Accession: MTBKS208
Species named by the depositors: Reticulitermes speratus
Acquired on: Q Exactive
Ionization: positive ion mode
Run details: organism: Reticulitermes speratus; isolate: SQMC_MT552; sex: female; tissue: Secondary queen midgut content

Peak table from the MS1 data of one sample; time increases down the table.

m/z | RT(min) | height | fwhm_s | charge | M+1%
472.8408 | 57.97 | 5.0e4 | 189 | - | -
304.3047 | 57.97 | 3.3e4 | 78 | - | -
381.0189 | 57.97 | 2.1e4 | 37 | - | -
521.0204 | 58.01 | 3.0e4 | 133 | - | -
257.0948 | 58.05 | 2.1e4 | 33 | - | -
304.2628 | 58.08 | 3.8e4 | 23 | - | -
762.2199 | 58.08 | 2.8e4 | 58 | - | -
542.1275 | 58.08 | 2.1e4 | 136 | - | -
615.4875 | 58.12 | 2.5e4 | 250 | - | -
244.1544 | 58.12 | 2.2e4 | 49 | - | -
330.2639 | 58.12 | 2.1e4 | 62 | - | -
359.9934 | 58.17 | 7.7e4 | 287 | - | -
595.8090 | 58.17 | 3.6e4 | 124 | - | -
587.9525 | 58.21 | 4.0e4 | 154 | - | -
466.8505 | 58.21 | 2.8e4 | 91 | - | -
468.8458 | 58.25 | 7.8e4 | 261 | - | -
304.2336 | 58.25 | 5.3e4 | 344 | - | -
252.1017 | 58.25 | 4.3e4 | 262 | - | -
359.9469 | 58.25 | 2.6e4 | 240 | - | -
232.1544 | 58.25 | 2.3e4 | 72 | - | -
535.8246 | 58.28 | 7.3e4 | 215 | - | -
438.0770 | 58.28 | 4.5e4 | 261 | - | -
243.0427 | 58.28 | 4.3e4 | 83 | - | -
598.0463 | 58.28 | 4.0e4 | 193 | - | -
235.0991 | 58.28 | 3.1e4 | 322 | - | -
790.5893 | 58.28 | 2.9e4 | 108 | - | -
528.9044 | 58.32 | 3.2e4 | 148 | - | -
648.0105 | 58.32 | 2.3e4 | 93 | - | -
634.9609 | 58.36 | 7.6e4 | 215 | - | -
511.8720 | 58.36 | 4.1e4 | 142 | - | -
570.9090 | 58.36 | 2.7e4 | 92 | - | -
304.2249 | 58.36 | 2.6e4 | 44 | - | -
392.9937 | 58.36 | 2.4e4 | 159 | - | -
412.0744 | 58.40 | 3.2e4 | 80 | - | -
236.1129 | 58.40 | 2.4e4 | 93 | - | -
251.9984 | 58.40 | 2.4e4 | 139 | - | -
373.1286 | 58.43 | 2.7e4 | 98 | - | -
463.1971 | 58.43 | 2.2e4 | 82 | - | -
601.9140 | 58.43 | 2.2e4 | 51 | - | -
378.9781 | 58.51 | 1.2e5 | 352 | - | -
